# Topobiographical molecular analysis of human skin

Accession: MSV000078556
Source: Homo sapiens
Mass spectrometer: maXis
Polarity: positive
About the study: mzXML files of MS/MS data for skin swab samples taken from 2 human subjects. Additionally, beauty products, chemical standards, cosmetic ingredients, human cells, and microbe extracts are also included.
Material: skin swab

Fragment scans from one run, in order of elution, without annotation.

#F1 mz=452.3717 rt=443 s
# DOMINANT (70-100%)
435.3655
# MAJOR (30-70%)
239.1465, 436.3671
# MINOR (10-30%)
133.0833, 177.1107, 285.2743
# TRACE (0-10%)
197.2230, 240.1491, 413.1852, 437.3722

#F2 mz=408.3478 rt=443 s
# DOMINANT (70-100%)
391.3391
# MAJOR (30-70%)
195.1199
# MINOR (10-30%)
133.0829, 177.1113, 251.0431, 392.3445
# TRACE (0-10%)
107.0673, 196.1222, 285.2769, 286.2779

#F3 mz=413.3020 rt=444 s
# DOMINANT (70-100%)
273.0274
# MINOR (10-30%)
151.0737, 177.0853, 234.2262, 249.1909, 274.0343, 347.1821, 348.1274, 379.2527, 395.3668

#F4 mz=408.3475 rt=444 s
# DOMINANT (70-100%)
251.0439
# MAJOR (30-70%)
195.1202, 391.3391
# MINOR (10-30%)
252.0461, 285.2703, 392.3419
# TRACE (0-10%)
133.0845, 152.0587, 175.0155, 365.1330

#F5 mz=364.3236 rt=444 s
# DOMINANT (70-100%)
151.0927, 347.3125
# MAJOR (30-70%)
133.0839
# MINOR (10-30%)
111.1154, 128.1557, 152.0993, 243.0997, 244.1077, 348.3214, 352.2385

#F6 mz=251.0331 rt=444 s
# DOMINANT (70-100%)
152.0567
# MAJOR (30-70%)
150.0466, 153.0743, 170.0582, 217.1566, 226.1187, 232.0304, 249.0278
# MINOR (10-30%)
168.0600, 249.1425

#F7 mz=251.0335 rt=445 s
# DOMINANT (70-100%)
152.0606, 153.0641, 233.0358
# MAJOR (30-70%)
89.0365, 105.0699, 154.0721, 168.0584, 169.0641, 191.1049, 215.0406

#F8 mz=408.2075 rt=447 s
# DOMINANT (70-100%)
251.0447
# MINOR (10-30%)
152.0594, 252.0468
# TRACE (0-10%)
121.1005, 153.0674, 175.0149, 233.0349, 253.0884, 269.0554, 363.3030

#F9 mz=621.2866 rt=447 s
# DOMINANT (70-100%)
233.0774, 417.1868
# MAJOR (30-70%)
102.0674, 379.3070, 601.3751
# MINOR (10-30%)
105.0313, 177.0869, 182.0542, 310.2773, 590.3246

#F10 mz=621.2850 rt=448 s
# DOMINANT (70-100%)
233.0752
# MAJOR (30-70%)
105.0358, 133.1022, 178.0923, 234.0862, 337.1045, 399.1685, 417.1868, 512.6802, 594.8156

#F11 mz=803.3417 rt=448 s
# DOMINANT (70-100%)
413.1823
# MAJOR (30-70%)
251.0449
# MINOR (10-30%)
273.0275, 414.1870
# TRACE (0-10%)
187.0697, 365.1465, 391.2058, 393.2601, 415.1880, 493.3008

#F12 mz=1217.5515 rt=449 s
# DOMINANT (70-100%)
177.0887, 201.1093, 641.3132, 1213.6559, 1214.6542
# MAJOR (30-70%)
202.1122, 401.2122, 745.3517, 945.4453, 1095.5734

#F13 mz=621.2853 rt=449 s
# DOMINANT (70-100%)
233.0788
# MAJOR (30-70%)
129.0282, 155.1079, 177.0892, 178.0897, 243.1209, 417.1932, 617.7893
# MINOR (10-30%)
343.1707, 377.1957

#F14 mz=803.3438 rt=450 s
# DOMINANT (70-100%)
413.1835
# MINOR (10-30%)
251.0469, 414.1869
# TRACE (0-10%)
105.0333, 283.2618, 391.1977, 415.1948, 479.2211, 508.1706, 553.2989

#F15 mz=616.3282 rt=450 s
# DOMINANT (70-100%)
377.1935
# MAJOR (30-70%)
177.0874
# MINOR (10-30%)
105.0300, 111.0424, 201.1096, 273.1670, 378.1970, 459.1819, 500.2487, 599.3211

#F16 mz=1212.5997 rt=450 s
# DOMINANT (70-100%)
177.0886, 201.1107, 377.1950, 401.2135
# MAJOR (30-70%)
178.0941, 255.1575, 273.1671, 378.1944
# MINOR (10-30%)
111.0443, 183.0998

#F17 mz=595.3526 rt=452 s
# DOMINANT (70-100%)
123.0423
# MAJOR (30-70%)
177.1014, 233.1746, 284.1585, 377.1870, 385.2543, 402.2091, 413.3661, 533.2665, 593.4169

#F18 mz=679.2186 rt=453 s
# DOMINANT (70-100%)
365.1320
# MAJOR (30-70%)
337.1023, 366.1372
# MINOR (10-30%)
338.1038
# TRACE (0-10%)
119.0830, 163.0665, 279.1237, 290.8534, 367.1414, 647.5064

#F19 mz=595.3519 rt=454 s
# DOMINANT (70-100%)
321.1039, 365.1260, 576.3942
# MAJOR (30-70%)
116.0842, 147.0709, 337.0840, 377.1879, 400.0708, 574.2816, 587.2465

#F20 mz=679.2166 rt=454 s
# DOMINANT (70-100%)
365.1331
# MAJOR (30-70%)
337.1026
# MINOR (10-30%)
338.1044, 366.1372
# TRACE (0-10%)
105.0312, 133.0816, 177.0934, 363.2297, 370.8169, 412.2673

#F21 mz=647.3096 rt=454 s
# DOMINANT (70-100%)
337.1021
# MINOR (10-30%)
527.3848
# TRACE (0-10%)
107.0107, 149.0546, 199.1220, 204.0533, 235.2039, 263.9241, 331.1641, 528.4029

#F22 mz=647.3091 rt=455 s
# DOMINANT (70-100%)
337.1020
# TRACE (0-10%)
132.0698, 202.1182, 237.0726, 261.1078, 338.1050, 455.3702, 527.3852, 528.3978, 568.4540

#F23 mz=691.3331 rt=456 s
# DOMINANT (70-100%)
571.4175
# MAJOR (30-70%)
239.0821, 337.1039, 381.1018, 572.4140, 589.4070
# MINOR (10-30%)
195.0559, 310.1967, 417.1786, 457.2635

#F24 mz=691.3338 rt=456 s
# DOMINANT (70-100%)
571.4191
# MAJOR (30-70%)
337.1036
# MINOR (10-30%)
149.0547, 161.1302, 195.0694, 303.2303, 435.3099, 441.3562, 605.3162, 677.4874

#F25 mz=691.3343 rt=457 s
# DOMINANT (70-100%)
571.4153, 572.4211
# MAJOR (30-70%)
239.0840, 244.1669, 286.1328, 377.2732, 381.1015, 413.2991, 589.4280, 590.4166

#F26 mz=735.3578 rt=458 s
# DOMINANT (70-100%)
615.4417
# MAJOR (30-70%)
142.9365, 616.4463, 617.4423, 634.4550
# MINOR (10-30%)
111.0401, 124.0789, 399.1292, 633.4524, 635.4562

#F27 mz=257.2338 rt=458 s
# DOMINANT (70-100%)
103.0728, 107.0828, 117.0873, 125.0952, 135.1133, 163.0732, 173.1560, 187.1681, 201.1787, 219.2023

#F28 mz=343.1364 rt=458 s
# DOMINANT (70-100%)
163.0726
# MAJOR (30-70%)
105.0318
# MINOR (10-30%)
164.0772
# TRACE (0-10%)
106.0365, 162.9524, 228.1593, 258.1489, 289.1708, 289.2926, 301.2215

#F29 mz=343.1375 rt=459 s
# DOMINANT (70-100%)
163.1248
# MAJOR (30-70%)
105.0651
# MINOR (10-30%)
164.1288
# TRACE (0-10%)
106.0676, 123.1519, 127.1515, 197.1891, 309.3009, 327.1739

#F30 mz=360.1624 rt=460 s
# DOMINANT (70-100%)
163.1252
# MAJOR (30-70%)
105.0652
# MINOR (10-30%)
164.1276
# TRACE (0-10%)
106.0673, 165.1343, 287.1827

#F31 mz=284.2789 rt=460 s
# DOMINANT (70-100%)
215.9495, 231.2070, 249.0658

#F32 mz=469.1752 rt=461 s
# DOMINANT (70-100%)
177.2000
# MAJOR (30-70%)
379.3433
# MINOR (10-30%)
105.0996, 178.2030, 257.2304, 275.2502, 337.3156, 361.3204, 380.3474, 427.4648

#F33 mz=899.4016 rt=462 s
# DOMINANT (70-100%)
177.1452
# MAJOR (30-70%)
105.0648, 377.3126, 577.4798
# MINOR (10-30%)
178.1482, 378.3169, 578.4861
# TRACE (0-10%)
111.0773, 579.4847, 777.6502

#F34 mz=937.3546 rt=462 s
# DOMINANT (70-100%)
129.0983, 231.1153, 274.2535, 313.3039, 707.7245, 726.1836, 790.5891
# MAJOR (30-70%)
176.1214, 337.2126, 365.2651

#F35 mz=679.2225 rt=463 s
# DOMINANT (70-100%)
365.1333
# MAJOR (30-70%)
337.1024
# MINOR (10-30%)
366.1359
# TRACE (0-10%)
251.0525, 273.2525, 275.0763, 338.1090, 352.9443, 367.1369, 661.3560

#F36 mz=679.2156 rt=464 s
# DOMINANT (70-100%)
365.1336
# MAJOR (30-70%)
337.1021
# MINOR (10-30%)
366.1357
# TRACE (0-10%)
105.0312, 163.1123, 287.8774, 338.1045, 343.2224, 367.1383, 677.4606

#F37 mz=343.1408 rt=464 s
# DOMINANT (70-100%)
163.0737
# MINOR (10-30%)
105.0314, 164.0765
# TRACE (0-10%)
162.8103, 191.0005, 209.1515, 223.0974, 265.2502, 311.2447, 326.2440

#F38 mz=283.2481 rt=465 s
# DOMINANT (70-100%)
121.0980, 247.2418
# MAJOR (30-70%)
111.1161, 135.1162, 137.1303, 153.1252, 165.1623, 167.1384, 265.2489, 281.1307

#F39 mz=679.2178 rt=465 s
# DOMINANT (70-100%)
365.1331
# MAJOR (30-70%)
337.1021
# MINOR (10-30%)
338.1062, 366.1356
# TRACE (0-10%)
107.0869, 267.1641, 313.2789, 335.1815, 472.8621, 675.4998

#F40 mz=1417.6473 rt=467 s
# DOMINANT (70-100%)
365.1359
# MAJOR (30-70%)
201.1081, 233.0837, 255.1584, 402.2112, 957.2624, 1022.4956, 1413.7583, 1413.7803, 1414.7810

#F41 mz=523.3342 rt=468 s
# DOMINANT (70-100%)
521.2120, 521.3427
# MAJOR (30-70%)
283.1710, 479.3931
# MINOR (10-30%)
107.9631, 211.1258, 285.2782, 335.3272, 366.1383, 375.8341

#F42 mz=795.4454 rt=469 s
# DOMINANT (70-100%)
105.0680, 177.0909, 177.1624, 234.1199, 280.9937, 337.1053, 365.1233, 366.1345, 563.3524, 648.4534

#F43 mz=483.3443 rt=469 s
# DOMINANT (70-100%)
141.1108
# MAJOR (30-70%)
125.0963, 177.1147, 189.1083, 227.2472, 228.1259, 239.2390, 413.2450, 463.3985, 481.2952

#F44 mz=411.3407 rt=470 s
# DOMINANT (70-100%)
105.0333, 177.0911, 215.1544, 229.1544, 257.0448, 273.0221
# MAJOR (30-70%)
121.0612, 137.1303, 408.2968, 409.3469

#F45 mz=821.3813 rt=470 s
# DOMINANT (70-100%)
337.1023, 617.2953
# MAJOR (30-70%)
117.0696, 201.1133, 255.1549, 259.9600, 359.2396, 365.1346, 447.3366, 818.5616

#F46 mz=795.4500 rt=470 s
# DOMINANT (70-100%)
577.2891
# MAJOR (30-70%)
111.0463, 112.0521, 217.0923, 410.8800, 435.2459, 450.8759, 577.3401, 709.4203, 711.4198

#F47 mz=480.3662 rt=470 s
# DOMINANT (70-100%)
239.1433, 435.3685
# MAJOR (30-70%)
141.1128, 171.0970, 227.1214, 437.3773
# MINOR (10-30%)
91.0514, 133.0817, 149.0960, 463.3514

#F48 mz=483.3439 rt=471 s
# DOMINANT (70-100%)
141.1113, 171.1006, 481.3916
# MAJOR (30-70%)
125.0922, 151.0981, 153.0891, 177.0845, 435.3707, 462.3035, 480.4000

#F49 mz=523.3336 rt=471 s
# DOMINANT (70-100%)
521.2053
# MAJOR (30-70%)
245.1371, 479.3929
# MINOR (10-30%)
125.0974, 227.1273, 283.1683, 288.9173, 480.5016, 485.2068, 521.3387

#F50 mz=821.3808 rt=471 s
# DOMINANT (70-100%)
599.2810, 617.2886
# MAJOR (30-70%)
95.0828, 105.0305, 123.0402, 129.0553, 600.2762, 618.3041, 801.4225, 818.5729

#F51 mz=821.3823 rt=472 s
# DOMINANT (70-100%)
177.0886, 599.2793, 600.2845, 617.2888
# MAJOR (30-70%)
111.0421, 123.0402, 365.1325, 477.2451, 478.2531, 578.3090

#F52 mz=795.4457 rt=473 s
# DOMINANT (70-100%)
365.1331, 577.2953
# MAJOR (30-70%)
105.0333, 290.8909, 355.2864, 366.1360, 455.2177, 563.3639, 774.5031, 792.5232

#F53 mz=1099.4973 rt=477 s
# DOMINANT (70-100%)
177.0890
# MAJOR (30-70%)
377.1938
# MINOR (10-30%)
105.0323, 178.0925, 201.1088, 255.1562, 378.1959, 577.2994, 578.3019, 777.4032

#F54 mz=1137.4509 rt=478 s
# DOMINANT (70-100%)
177.0961, 178.0950, 218.1539, 310.8624, 381.0902, 459.2605, 825.2188, 938.7323, 972.0508, 1134.5792

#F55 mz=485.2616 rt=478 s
# DOMINANT (70-100%)
141.1097, 168.1141, 483.3647
# MAJOR (30-70%)
234.1198, 269.9889, 297.0573, 382.3449, 400.1186, 413.2247, 469.3665

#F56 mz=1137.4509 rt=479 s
# DOMINANT (70-100%)
167.0820, 367.2041, 456.2149, 485.2856, 535.7717, 541.8727, 573.9673, 666.4735, 703.3503, 1121.5167

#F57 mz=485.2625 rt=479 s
# DOMINANT (70-100%)
141.1115, 177.0903, 469.3320
# MAJOR (30-70%)
95.0866, 144.9544, 228.1712, 267.2127, 291.1621, 347.1340, 377.3077

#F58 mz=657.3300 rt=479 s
# DOMINANT (70-100%)
105.0357, 177.0887
# MAJOR (30-70%)
178.0908, 199.0951, 337.1041, 365.1364, 387.2032, 545.2363
# MINOR (10-30%)
378.1927, 423.1942

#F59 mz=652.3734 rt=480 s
# DOMINANT (70-100%)
337.1033
# MAJOR (30-70%)
177.0892
# MINOR (10-30%)
111.0409, 313.2361, 338.1081, 377.1944
# TRACE (0-10%)
105.0330, 201.1140, 339.1098, 513.3427

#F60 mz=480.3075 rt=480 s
# DOMINANT (70-100%)
177.0887
# MINOR (10-30%)
105.0325, 178.0936, 341.2699
# TRACE (0-10%)
111.0435, 123.0424, 129.0547, 141.1113, 195.1002, 266.2615

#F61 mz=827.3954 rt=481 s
# DOMINANT (70-100%)
485.2845
# MAJOR (30-70%)
486.2893
# MINOR (10-30%)
487.2870
# TRACE (0-10%)
135.0823, 284.8101, 363.2490, 365.1345, 381.1448, 523.0778, 615.0354

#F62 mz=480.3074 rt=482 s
# DOMINANT (70-100%)
177.0892
# MINOR (10-30%)
178.0920, 269.2079
# TRACE (0-10%)
105.0329, 129.0517, 141.1097, 341.2654, 463.3052, 463.3968, 464.3034

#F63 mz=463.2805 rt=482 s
# DOMINANT (70-100%)
177.0887
# MINOR (10-30%)
105.0297, 106.0335, 178.0911, 341.2675
# TRACE (0-10%)
129.0522, 167.0127, 342.2708, 461.3380, 463.2766

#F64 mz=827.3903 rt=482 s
# DOMINANT (70-100%)
485.2861
# MINOR (10-30%)
105.0323, 365.1262, 384.9463, 486.2851
# TRACE (0-10%)
175.1253, 246.8896, 335.8917, 469.9052, 663.5104

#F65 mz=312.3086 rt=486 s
# DOMINANT (70-100%)
149.0577
# MAJOR (30-70%)
105.0316
# MINOR (10-30%)
156.1696, 177.0856, 273.0160, 293.2081, 310.1287, 310.1759, 310.3230

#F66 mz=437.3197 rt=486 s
# DOMINANT (70-100%)
95.0853, 122.0806, 125.1197, 146.1033, 152.0602, 251.0462, 363.2642
# MAJOR (30-70%)
121.0634, 417.2479, 418.2679

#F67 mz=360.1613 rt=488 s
# DOMINANT (70-100%)
163.0736
# MINOR (10-30%)
105.0321, 164.0758
# TRACE (0-10%)
106.0361, 147.0758, 165.0836, 209.1458, 258.1169, 341.7434, 348.2167

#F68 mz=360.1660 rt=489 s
# DOMINANT (70-100%)
163.0737
# MAJOR (30-70%)
105.0318
# MINOR (10-30%)
164.0776
# TRACE (0-10%)
106.0371, 129.0531, 153.0227, 162.9321, 164.9143, 321.1042

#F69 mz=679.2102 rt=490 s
# DOMINANT (70-100%)
365.1341
# MAJOR (30-70%)
337.1027, 366.1369
# TRACE (0-10%)
291.2097, 303.1535, 338.1034, 340.9022, 367.1403, 389.2609, 513.3785

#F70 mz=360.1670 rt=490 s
# DOMINANT (70-100%)
163.0742
# MAJOR (30-70%)
105.0319
# MINOR (10-30%)
164.0762
# TRACE (0-10%)
91.0533, 106.0335, 108.0747, 192.9454, 213.9576, 273.2000, 285.0676

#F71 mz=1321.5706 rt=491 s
# DOMINANT (70-100%)
177.0898
# MAJOR (30-70%)
377.1937, 378.2000, 545.2358, 599.2773, 799.3718, 1199.6228, 1317.6829, 1318.7006, 1319.7128

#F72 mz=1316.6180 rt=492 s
# DOMINANT (70-100%)
177.0890, 377.1960
# MINOR (10-30%)
105.0309, 178.0909, 201.1084, 255.1573, 311.1470, 378.1974, 401.2134, 577.3047

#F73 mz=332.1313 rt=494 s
# DOMINANT (70-100%)
149.0581
# MINOR (10-30%)
105.0320, 150.0607
# TRACE (0-10%)
106.0361, 147.9934, 150.1149, 151.0602, 184.8953, 225.0676, 241.1874

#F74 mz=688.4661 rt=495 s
# DOMINANT (70-100%)
397.2199, 415.2300, 653.4625
# MAJOR (30-70%)
227.1252, 483.3657, 654.4636
# MINOR (10-30%)
125.0930, 365.1349, 416.2320, 671.4725

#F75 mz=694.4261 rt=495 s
# DOMINANT (70-100%)
337.1031, 355.2751, 381.1092
# MAJOR (30-70%)
126.1001, 292.2183, 456.3595, 477.3343, 509.3861, 513.0993, 691.4359

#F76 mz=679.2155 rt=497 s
# DOMINANT (70-100%)
365.1337
# MAJOR (30-70%)
337.1019, 366.1364
# TRACE (0-10%)
177.0895, 338.1071, 339.1046, 342.2803, 367.1362, 488.3127, 661.4381

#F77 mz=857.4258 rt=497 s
# DOMINANT (70-100%)
105.0303, 745.3351
# MAJOR (30-70%)
314.9703, 387.1847, 402.2333, 423.1859, 545.2485, 736.4622, 853.5083, 854.5036

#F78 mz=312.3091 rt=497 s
# DOMINANT (70-100%)
105.0330, 149.0603
# MINOR (10-30%)
149.0838, 157.1101, 195.1749, 205.1142, 272.8747, 304.0646

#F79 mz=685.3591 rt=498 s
# DOMINANT (70-100%)
121.0984, 263.1465, 427.2200, 653.4497
# MAJOR (30-70%)
101.0616, 105.0319, 138.9828, 139.0719, 255.1104, 342.2671

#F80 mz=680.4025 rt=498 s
# DOMINANT (70-100%)
365.1332
# MAJOR (30-70%)
337.1031
# MINOR (10-30%)
177.0881, 338.1059, 366.1380
# TRACE (0-10%)
105.0340, 341.2653, 367.1404, 377.1894, 378.1966

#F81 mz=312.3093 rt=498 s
# DOMINANT (70-100%)
149.0580
# MINOR (10-30%)
102.0875, 105.0349, 135.0776, 205.1939, 232.1770, 270.3125, 273.2218, 275.1983, 281.7012

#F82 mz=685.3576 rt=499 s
# DOMINANT (70-100%)
105.0313, 178.0912
# MAJOR (30-70%)
177.0869, 216.9195, 268.1627, 345.1387, 369.1384, 408.2728, 545.2382, 565.3597

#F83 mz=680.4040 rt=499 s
# DOMINANT (70-100%)
365.1339
# MAJOR (30-70%)
337.1025
# MINOR (10-30%)
177.0891, 341.2689, 366.1376, 377.1919
# TRACE (0-10%)
338.1060, 541.3708, 663.4104, 664.4119

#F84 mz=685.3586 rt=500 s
# DOMINANT (70-100%)
177.0884
# MAJOR (30-70%)
105.0331, 178.0920
# MINOR (10-30%)
342.2648, 366.1378, 383.3330, 385.2271, 396.3693, 681.4449, 682.4398

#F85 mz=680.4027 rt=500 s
# DOMINANT (70-100%)
365.1329
# MAJOR (30-70%)
337.1021
# MINOR (10-30%)
177.0890, 338.1043, 341.2677, 366.1365, 377.1939
# TRACE (0-10%)
105.0321, 378.1963, 663.4099

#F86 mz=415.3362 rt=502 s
# DOMINANT (70-100%)
133.1046, 143.0872, 166.0915, 395.3664, 401.2119, 412.3118, 413.2691
# MAJOR (30-70%)
107.0869, 273.0271, 319.2683

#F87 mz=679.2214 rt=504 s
# DOMINANT (70-100%)
365.1336
# MAJOR (30-70%)
337.1018, 366.1368
# TRACE (0-10%)
177.0886, 179.0887, 228.0992, 310.9536, 338.1068, 361.2265, 367.1420

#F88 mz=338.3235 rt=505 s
# DOMINANT (70-100%)
321.3112
# MAJOR (30-70%)
135.1122, 151.1445, 198.1793, 303.3013
# MINOR (10-30%)
125.0952, 128.1067, 142.1251, 212.1900, 240.2341

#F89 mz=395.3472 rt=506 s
# DOMINANT (70-100%)
130.0754, 133.1015, 139.1445, 159.1130, 195.1212
# MAJOR (30-70%)
105.0679, 145.0998, 147.1152, 173.1267, 337.1028

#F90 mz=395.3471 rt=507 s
# DOMINANT (70-100%)
145.0988
# MAJOR (30-70%)
107.0844, 117.0678, 133.1002, 159.1147
# MINOR (10-30%)
105.0683, 131.0831, 147.1150, 161.1313, 255.2084

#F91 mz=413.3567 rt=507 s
# DOMINANT (70-100%)
395.3636
# MAJOR (30-70%)
159.1156, 177.0929, 396.3680, 411.3567
# MINOR (10-30%)
157.0975, 177.1252, 187.1467, 189.0177, 273.2213

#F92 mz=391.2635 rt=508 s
# DOMINANT (70-100%)
149.0206
# MINOR (10-30%)
121.0250, 150.0278, 167.0294, 195.1195, 309.9061, 349.0703, 377.3259
# TRACE (0-10%)
118.0763, 128.0624

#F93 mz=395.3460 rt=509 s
# DOMINANT (70-100%)
145.0991, 147.1145, 255.2078
# MAJOR (30-70%)
133.0982, 149.1279, 159.1120, 161.1320, 213.1624, 241.1941, 393.2888

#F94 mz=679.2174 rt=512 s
# DOMINANT (70-100%)
365.1338
# MAJOR (30-70%)
337.1026
# MINOR (10-30%)
338.1053, 366.1369
# TRACE (0-10%)
135.9641, 311.2868, 339.1059, 370.0251

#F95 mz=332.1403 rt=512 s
# DOMINANT (70-100%)
149.0588
# MAJOR (30-70%)
105.0315
# MINOR (10-30%)
106.0370, 150.0592
# TRACE (0-10%)
107.9672, 126.9679, 213.1441, 272.8780, 313.1945

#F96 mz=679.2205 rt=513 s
# DOMINANT (70-100%)
365.1334
# MAJOR (30-70%)
337.1027
# MINOR (10-30%)
366.1376
# TRACE (0-10%)
338.1070, 339.1069, 367.1424

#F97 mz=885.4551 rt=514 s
# DOMINANT (70-100%)
327.7037, 341.2603, 342.2655, 509.3176, 572.3903, 745.3378
# MAJOR (30-70%)
186.9013, 564.3768, 748.5730, 881.7435

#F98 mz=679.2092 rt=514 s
# DOMINANT (70-100%)
365.1334
# MAJOR (30-70%)
337.1019
# MINOR (10-30%)
338.1049, 366.1353
# TRACE (0-10%)
185.1333, 203.1769, 291.2471, 367.1441, 423.3495, 677.4439

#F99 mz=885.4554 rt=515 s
# DOMINANT (70-100%)
545.2244, 563.3393
# MAJOR (30-70%)
105.0321, 123.0433, 178.0924, 341.2675, 345.1307, 599.2708, 763.4465, 882.5721

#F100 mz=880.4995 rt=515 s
# DOMINANT (70-100%)
105.0314, 177.0887, 341.2697
# MAJOR (30-70%)
101.0596, 377.1878, 545.2260, 546.2368, 577.2913, 741.4683, 863.4928

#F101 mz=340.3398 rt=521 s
# DOMINANT (70-100%)
338.1058
# MAJOR (30-70%)
163.0742
# MINOR (10-30%)
105.0324
# TRACE (0-10%)
149.1373, 163.1250, 164.0799, 216.0712, 269.8649, 337.1043, 338.3384

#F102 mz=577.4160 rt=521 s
# DOMINANT (70-100%)
568.9289
# MAJOR (30-70%)
115.1084, 261.1064, 337.1062, 569.4354
# MINOR (10-30%)
117.0911, 173.1535, 269.7082, 338.1013, 365.1324

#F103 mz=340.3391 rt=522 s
# DOMINANT (70-100%)
338.1061
# MAJOR (30-70%)
163.0741
# MINOR (10-30%)
105.0326
# TRACE (0-10%)
106.0384, 141.0885, 212.0020, 223.1598, 229.1484, 251.2289, 277.2271

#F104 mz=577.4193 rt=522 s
# DOMINANT (70-100%)
568.9284, 569.4291, 571.4075
# MAJOR (30-70%)
115.1081, 173.1500, 298.7353, 337.1057, 569.9297, 570.4341, 572.4062

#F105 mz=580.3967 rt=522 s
# DOMINANT (70-100%)
571.4051, 577.4420, 578.4495
# MAJOR (30-70%)
173.1519, 568.9350, 569.4316, 577.9487
# MINOR (10-30%)
214.1524, 231.1902, 272.1956

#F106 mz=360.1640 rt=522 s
# DOMINANT (70-100%)
163.0735
# MINOR (10-30%)
105.0319, 164.0765
# TRACE (0-10%)
106.0333, 107.9663, 162.9194, 165.0790, 183.0938, 221.1152, 322.1096

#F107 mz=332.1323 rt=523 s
# DOMINANT (70-100%)
149.0576
# MINOR (10-30%)
105.0326, 107.9649, 150.0604
# TRACE (0-10%)
132.9877, 151.0631

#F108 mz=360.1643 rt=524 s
# DOMINANT (70-100%)
163.0733
# MINOR (10-30%)
105.0319, 164.0770
# TRACE (0-10%)
106.0353, 108.0457, 111.0442, 184.8845, 221.1181, 358.3847

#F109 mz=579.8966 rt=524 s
# DOMINANT (70-100%)
577.4419
# MAJOR (30-70%)
571.4095, 577.9452
# MINOR (10-30%)
173.1524, 337.1015, 568.9387, 569.4303, 569.9377, 571.9146, 578.0076

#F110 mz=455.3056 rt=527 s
# DOMINANT (70-100%)
175.0140
# MINOR (10-30%)
141.1105
# TRACE (0-10%)
116.0843, 175.1463, 176.0171, 193.0229, 233.0380, 301.2801, 315.1711, 453.3608

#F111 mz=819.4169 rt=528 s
# DOMINANT (70-100%)
365.1313
# MAJOR (30-70%)
366.1394
# MINOR (10-30%)
319.1795, 367.1418
# TRACE (0-10%)
116.1186, 163.0717, 175.0095, 177.1067, 409.3098, 817.3973

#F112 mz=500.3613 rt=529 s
# DOMINANT (70-100%)
175.0131
# MAJOR (30-70%)
315.1690
# MINOR (10-30%)
176.0175, 455.3230, 456.3277
# TRACE (0-10%)
141.0649, 193.0255, 211.1662, 316.1697, 365.1293

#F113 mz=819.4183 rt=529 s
# DOMINANT (70-100%)
365.1342
# MINOR (10-30%)
366.1379, 817.4081
# TRACE (0-10%)
141.1097, 155.1030, 163.0768, 220.9290, 243.1707, 365.0587, 449.2437

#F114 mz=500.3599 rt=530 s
# DOMINANT (70-100%)
175.0137
# MAJOR (30-70%)
315.1683
# MINOR (10-30%)
176.0182, 193.0245, 455.3261
# TRACE (0-10%)
141.1628, 177.0870, 316.1773, 456.3272, 457.3310

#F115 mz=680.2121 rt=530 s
# DOMINANT (70-100%)
365.1339
# MAJOR (30-70%)
337.1024
# MINOR (10-30%)
338.1074, 366.1364
# TRACE (0-10%)
233.0994, 250.1995, 339.1022, 367.1371, 440.2056, 663.4489

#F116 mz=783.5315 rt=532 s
# DOMINANT (70-100%)
365.1331
# MAJOR (30-70%)
780.5931, 781.0933, 781.5950
# MINOR (10-30%)
115.1087, 173.1500, 175.0140, 366.1370
# TRACE (0-10%)
133.0817, 337.0986

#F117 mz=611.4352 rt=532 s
# DOMINANT (70-100%)
423.3569
# MAJOR (30-70%)
424.3609
# MINOR (10-30%)
173.1519, 272.1986, 295.2239, 425.3648, 608.4121, 608.9388
# TRACE (0-10%)
177.0925, 289.2318

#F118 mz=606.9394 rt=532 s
# DOMINANT (70-100%)
423.3601
# MAJOR (30-70%)
173.1491, 269.7164, 365.1389, 597.9536, 598.9711
# MINOR (10-30%)
233.1758, 267.1576, 495.2943, 598.4649
